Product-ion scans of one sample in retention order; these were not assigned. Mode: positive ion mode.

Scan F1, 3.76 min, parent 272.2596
(100.0757, 6%); (105.0781, 7%); (163.2028, 6%); (219.0005, 8%); (239.0941, 8%); (254.1988, 8%); (254.2496, 100%); (255.2579, 6%); (264.0468, 8%); (272.2607, 51%)

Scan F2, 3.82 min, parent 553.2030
(197.0846, 12%); (207.9907, 15%); (222.8196, 15%); (286.9341, 11%); (332.1611, 12%); (351.1060, 11%); (364.0755, 11%); (377.1663, 54%); (437.0721, 12%); (553.2035, 100%)

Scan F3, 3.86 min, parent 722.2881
(180.0842, 10%); (208.0803, 14%); (299.1405, 100%); (300.1409, 14%); (406.1455, 19%); (418.1437, 61%); (419.1414, 10%); (636.7178, 9%); (663.9798, 10%); (704.2820, 54%)

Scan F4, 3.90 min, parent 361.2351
(128.0548, 8%); (139.0353, 10%); (140.0417, 7%); (154.9300, 8%); (245.2039, 9%); (303.1332, 6%); (318.0752, 11%); (341.2289, 10%); (359.2423, 13%); (361.2342, 100%)

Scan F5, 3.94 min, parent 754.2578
(135.1064, 11%); (227.1187, 21%); (299.1368, 75%); (300.1451, 25%); (450.1098, 31%); (451.1178, 20%); (468.1269, 17%); (469.1371, 11%); (584.2623, 100%); (585.2696, 16%)

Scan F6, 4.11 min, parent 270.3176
(157.9923, 8%); (172.9095, 8%); (186.2211, 8%); (196.9067, 7%); (206.0233, 15%); (225.0354, 7%); (231.0909, 7%); (251.0149, 11%); (259.1542, 9%); (270.3187, 100%)

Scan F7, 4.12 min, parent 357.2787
(161.1331, 7%); (195.1386, 7%); (215.1768, 17%); (221.1543, 9%); (247.1712, 8%); (320.2055, 19%); (321.2572, 8%); (338.2146, 18%); (339.2224, 8%); (357.2831, 100%)

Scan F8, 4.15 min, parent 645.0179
(116.9158, 44%); (290.9589, 46%); (294.0818, 62%); (314.1898, 44%); (436.2596, 48%); (586.2454, 63%); (613.2365, 44%); (643.2861, 44%); (643.3632, 44%); (645.0195, 100%)

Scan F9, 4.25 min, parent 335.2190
(133.1035, 7%); (156.0014, 7%); (163.1467, 7%); (211.0979, 8%); (216.9812, 4%); (235.9770, 6%); (271.1414, 4%); (312.1998, 4%); (331.1979, 5%); (335.2228, 100%)

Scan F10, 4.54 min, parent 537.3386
(160.9532, 10%); (239.2389, 9%); (266.8809, 11%); (271.2253, 8%); (320.1655, 10%); (453.0890, 7%); (496.0688, 7%); (500.3013, 9%); (535.2927, 8%); (537.3427, 100%)

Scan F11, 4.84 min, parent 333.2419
(137.9911, 4%); (210.8859, 7%); (264.2463, 7%); (300.0528, 9%); (301.1635, 10%); (331.2287, 6%); (331.2654, 10%); (331.3170, 10%); (333.2397, 100%)

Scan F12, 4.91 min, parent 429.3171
(120.9696, 10%); (129.0526, 8%); (165.1045, 8%); (228.8843, 7%); (279.1689, 12%); (303.0551, 8%); (368.0039, 7%); (389.2115, 8%); (427.0349, 9%); (429.3195, 100%)

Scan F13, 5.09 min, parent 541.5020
(234.1616, 13%); (265.1088, 10%); (311.3523, 14%); (385.7989, 10%); (407.1385, 10%); (517.2781, 11%); (523.3585, 10%); (523.4860, 10%); (523.5003, 12%); (541.5018, 100%)

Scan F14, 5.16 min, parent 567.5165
(282.2775, 29%); (283.2814, 13%); (299.3085, 16%); (367.6656, 12%); (373.2163, 18%); (389.2354, 12%); (531.4214, 12%); (565.3658, 15%); (565.5752, 35%); (567.5121, 100%)

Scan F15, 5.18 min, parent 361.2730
(80.9498, 6%); (184.8860, 5%); (205.0295, 5%); (208.9122, 5%); (303.2310, 6%); (359.2968, 5%); (361.2764, 100%)

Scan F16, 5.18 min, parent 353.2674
(99.0617, 19%); (101.0395, 13%); (131.0001, 13%); (131.0891, 14%); (147.0847, 22%); (173.1326, 17%); (213.0452, 13%); (313.2966, 45%); (331.3050, 100%); (353.2690, 94%)

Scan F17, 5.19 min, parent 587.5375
(251.1971, 7%); (299.1474, 7%); (302.2173, 6%); (353.2446, 6%); (387.3303, 7%); (403.3167, 6%); (418.1964, 6%); (548.2934, 8%); (564.3080, 7%); (587.5460, 100%)

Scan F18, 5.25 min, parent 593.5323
(147.0736, 7%); (278.9467, 9%); (319.2635, 7%); (351.0486, 10%); (404.7577, 9%); (481.3078, 8%); (575.5301, 37%); (576.5349, 15%); (590.5638, 11%); (593.5319, 100%)

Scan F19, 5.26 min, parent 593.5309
(123.0410, 6%); (407.3618, 9%); (434.5171, 7%); (555.3641, 8%); (573.4442, 8%); (575.5250, 30%); (576.5266, 20%); (591.3712, 8%); (591.4282, 7%); (593.5289, 100%)

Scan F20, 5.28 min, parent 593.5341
(208.8895, 12%); (245.2252, 19%); (263.2386, 15%); (335.1638, 11%); (341.2598, 16%); (346.2676, 12%); (559.4724, 14%); (572.4436, 11%); (575.5170, 51%); (593.5352, 100%)

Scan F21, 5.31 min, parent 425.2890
(80.9472, 12%); (109.1042, 10%); (127.0757, 10%); (167.1137, 11%); (171.0678, 9%); (221.1917, 10%); (251.9024, 9%); (285.8168, 8%); (387.3208, 12%); (425.2914, 100%)

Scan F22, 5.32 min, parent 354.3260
(113.0779, 18%); (129.0763, 30%); (132.0911, 14%); (145.1039, 14%); (296.2850, 20%); (313.2932, 34%); (314.2985, 14%); (331.3019, 100%); (332.3137, 14%); (349.3084, 19%)

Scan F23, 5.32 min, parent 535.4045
(185.1321, 30%); (293.2557, 44%); (339.2501, 100%); (340.2528, 50%); (369.3205, 43%); (391.2857, 32%); (391.3506, 28%); (484.3517, 27%); (486.2150, 35%); (503.4026, 39%)

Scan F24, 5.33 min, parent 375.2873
(139.1124, 9%); (141.0698, 10%); (188.8782, 8%); (190.0738, 11%); (200.2448, 7%); (281.2629, 10%); (290.9570, 9%); (332.1883, 13%); (373.2242, 13%); (375.2839, 100%)

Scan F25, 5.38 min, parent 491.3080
(90.9733, 12%); (147.0772, 12%); (268.1406, 24%); (299.2378, 17%); (321.1229, 14%); (411.3250, 14%); (439.3463, 15%); (488.3464, 16%); (489.3568, 100%); (491.3022, 28%)

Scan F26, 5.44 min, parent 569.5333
(239.2339, 2%); (283.2833, 3%); (526.3074, 3%); (551.5259, 7%); (552.5260, 6%); (566.4034, 3%); (566.5726, 4%); (567.3945, 5%); (567.5768, 2%); (569.5332, 100%)

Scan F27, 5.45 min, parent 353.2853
(77.0044, 10%); (129.0784, 7%); (131.0890, 19%); (147.1200, 7%); (148.0914, 7%); (242.2257, 9%); (313.2897, 17%); (331.3016, 40%); (351.2405, 8%); (353.2800, 100%)

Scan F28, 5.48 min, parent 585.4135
(142.1248, 6%); (283.2660, 7%); (299.1319, 15%); (340.2624, 7%); (361.2328, 100%); (362.2367, 14%); (556.0503, 7%); (558.0236, 7%); (583.4000, 9%); (585.4102, 90%)

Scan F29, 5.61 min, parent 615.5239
(138.1352, 42%); (179.1789, 51%); (263.2383, 54%); (281.2433, 59%); (299.2586, 100%); (300.2732, 60%); (333.2087, 48%); (337.2274, 58%); (425.1429, 48%); (613.4489, 93%)

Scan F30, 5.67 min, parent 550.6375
(199.1721, 70%); (231.1849, 81%); (266.1281, 74%); (285.8163, 79%); (307.1413, 100%); (312.1809, 98%); (357.3472, 75%); (378.2827, 79%); (505.3043, 94%); (531.4294, 75%)

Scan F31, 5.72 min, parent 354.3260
(77.0026, 18%); (80.9471, 13%); (99.0596, 13%); (113.0791, 76%); (121.0699, 19%); (131.0878, 57%); (313.2951, 51%); (314.2972, 19%); (331.3030, 100%); (349.3088, 20%)

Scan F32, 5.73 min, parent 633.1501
(149.0451, 5%); (223.0733, 4%); (225.0602, 4%); (298.0807, 3%); (355.0637, 4%); (357.0675, 7%); (360.0416, 3%); (447.1133, 4%); (631.4514, 5%); (633.1511, 100%)

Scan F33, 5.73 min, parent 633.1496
(224.0668, 4%); (299.0714, 6%); (356.0704, 3%); (357.0755, 4%); (371.0985, 4%); (372.1068, 3%); (373.1018, 12%); (431.0655, 3%); (446.1216, 4%); (633.1479, 100%)

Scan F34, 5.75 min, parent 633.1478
(149.0453, 5%); (225.0592, 4%); (331.1097, 4%); (332.1102, 8%); (357.0700, 14%); (373.1010, 5%); (447.1200, 4%); (630.2474, 5%); (631.4384, 5%); (633.1497, 100%)

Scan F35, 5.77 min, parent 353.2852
(103.0583, 10%); (129.0664, 8%); (167.1773, 10%); (265.1326, 9%); (314.3407, 8%); (331.3053, 26%); (351.2095, 9%); (351.2543, 13%); (351.3071, 12%); (353.2802, 100%)

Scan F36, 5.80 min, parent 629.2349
(177.0867, 7%); (241.0558, 7%); (331.1033, 100%); (332.1066, 16%); (343.1023, 65%); (344.1130, 17%); (356.1187, 7%); (595.4382, 7%); (625.9412, 7%); (629.2338, 81%)

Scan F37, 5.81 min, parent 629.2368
(136.1179, 14%); (181.1505, 15%); (251.1266, 13%); (306.2743, 15%); (331.1047, 100%); (332.0991, 18%); (332.1171, 22%); (343.1029, 45%); (373.0963, 12%); (629.2356, 46%)

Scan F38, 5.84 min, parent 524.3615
(83.0830, 10%); (115.0539, 11%); (279.2401, 13%); (357.3138, 11%); (458.0838, 10%); (488.4077, 9%); (489.4389, 14%); (521.4139, 10%); (522.5998, 23%); (524.3638, 100%)

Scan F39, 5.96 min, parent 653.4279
(242.1685, 14%); (254.8189, 12%); (321.1273, 14%); (356.1818, 18%); (371.1675, 15%); (375.1887, 13%); (391.1978, 100%); (392.2061, 21%); (651.4845, 13%); (653.4270, 32%)

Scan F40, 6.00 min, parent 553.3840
(80.9439, 6%); (206.8914, 6%); (273.2057, 12%); (284.8198, 6%); (373.3241, 6%); (396.9174, 6%); (549.3564, 8%); (550.6301, 100%); (551.6351, 47%); (553.3835, 14%)

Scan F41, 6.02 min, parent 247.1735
(124.0866, 100%); (125.0870, 13%); (148.0842, 5%); (203.1386, 5%); (206.1448, 7%); (206.9025, 4%); (230.1360, 5%)

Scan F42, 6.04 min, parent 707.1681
(80.9464, 5%); (184.0745, 8%); (281.0559, 5%); (357.0599, 4%); (372.1100, 6%); (373.0974, 5%); (448.1198, 6%); (537.4020, 5%); (705.5093, 5%); (707.1685, 100%)

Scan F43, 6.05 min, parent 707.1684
(184.0717, 3%); (223.0631, 4%); (357.0716, 3%); (372.1042, 5%); (373.1069, 9%); (430.0867, 5%); (431.0876, 4%); (432.0953, 3%); (447.1386, 3%); (707.1700, 100%)

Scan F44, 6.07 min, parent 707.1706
(224.0725, 4%); (281.0550, 3%); (299.0844, 4%); (359.0532, 3%); (371.1083, 4%); (373.0952, 4%); (447.1175, 7%); (646.6218, 3%); (703.5665, 2%); (707.1694, 100%)

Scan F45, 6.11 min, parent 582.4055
(208.9147, 15%); (243.1984, 15%); (282.2743, 17%); (299.1406, 61%); (312.7846, 15%); (337.2029, 17%); (382.3357, 17%); (558.0206, 23%); (579.4750, 15%); (582.4058, 100%)

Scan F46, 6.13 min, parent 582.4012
(81.0295, 11%); (299.1436, 17%); (508.7285, 10%); (511.2981, 12%); (514.9482, 11%); (537.7608, 11%); (545.4581, 10%); (566.9630, 10%); (580.5089, 10%); (582.3983, 100%)

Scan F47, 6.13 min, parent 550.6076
(177.1138, 100%); (189.1643, 95%); (218.9126, 80%); (231.0926, 100%); (295.9200, 78%); (314.3240, 95%); (408.2861, 95%); (482.2574, 100%); (547.4347, 78%); (548.4289, 95%)

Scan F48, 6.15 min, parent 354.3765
(80.9486, 11%); (83.0835, 13%); (172.0191, 6%); (252.2002, 8%); (258.1497, 9%); (261.0078, 9%); (263.1362, 7%); (313.8801, 10%); (325.9592, 7%); (354.3760, 100%)

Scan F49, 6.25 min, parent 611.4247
(214.1530, 11%); (286.8559, 10%); (336.9322, 12%); (374.7267, 12%); (410.0313, 10%); (481.1673, 12%); (573.2122, 12%); (609.3388, 13%); (609.4390, 10%); (611.4229, 100%)

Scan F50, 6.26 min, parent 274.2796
(107.9438, 7%); (206.8748, 11%); (230.9886, 5%); (231.0639, 4%); (256.2707, 16%); (274.2811, 100%)

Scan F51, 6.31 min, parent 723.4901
(551.3296, 7%); (607.3884, 6%); (663.4529, 16%); (664.4534, 9%); (685.4361, 100%); (686.4354, 36%); (687.4442, 5%)

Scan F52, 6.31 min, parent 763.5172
(101.0700, 100%); (102.0738, 19%); (198.8740, 11%); (340.7769, 10%); (363.0311, 13%); (374.7271, 13%); (477.9758, 15%); (595.1533, 12%); (701.5529, 12%); (714.8408, 12%)

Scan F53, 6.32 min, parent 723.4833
(551.3362, 9%); (607.3937, 8%); (663.4486, 13%); (664.4680, 7%); (685.4360, 100%); (686.4451, 26%); (687.4456, 5%)

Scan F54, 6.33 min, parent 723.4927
(551.3297, 4%); (607.3928, 7%); (608.3937, 5%); (663.4556, 21%); (664.4648, 9%); (685.4376, 100%); (686.4341, 33%)

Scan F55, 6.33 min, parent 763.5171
(101.0712, 100%); (102.0725, 9%); (169.9818, 9%); (296.8674, 12%); (319.2191, 11%); (381.1948, 10%); (428.9940, 11%); (515.0028, 11%); (535.3853, 10%); (700.3934, 10%)

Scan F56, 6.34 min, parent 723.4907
(495.2639, 10%); (607.3914, 5%); (663.4577, 11%); (664.4567, 10%); (685.4351, 100%); (686.4365, 33%); (687.4415, 6%)

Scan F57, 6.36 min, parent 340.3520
(93.0671, 30%); (114.0889, 34%); (127.1404, 36%); (161.0216, 33%); (198.1943, 34%); (218.8685, 28%); (233.0204, 32%); (254.2542, 28%); (321.3186, 50%); (338.3437, 100%)

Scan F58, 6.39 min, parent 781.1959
(341.0148, 9%); (355.0659, 10%); (356.0694, 12%); (371.1025, 7%); (373.1010, 9%); (418.9294, 8%); (431.0887, 8%); (450.7585, 7%); (455.1190, 7%); (781.1922, 100%)

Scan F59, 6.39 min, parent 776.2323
(223.0623, 26%); (281.0543, 28%); (299.0657, 43%); (341.0142, 35%); (355.0714, 78%); (356.0714, 50%); (359.0232, 29%); (371.1034, 100%); (372.1052, 35%); (445.1212, 41%)

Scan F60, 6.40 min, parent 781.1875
(223.0644, 8%); (300.0678, 6%); (343.0150, 6%); (355.0724, 14%); (356.0693, 5%); (357.0658, 5%); (371.1061, 12%); (372.1017, 10%); (373.1064, 10%); (781.1872, 100%)

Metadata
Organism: Homo sapiens
Acquired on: maXis
Dataset: DrugMetabolism
Keywords: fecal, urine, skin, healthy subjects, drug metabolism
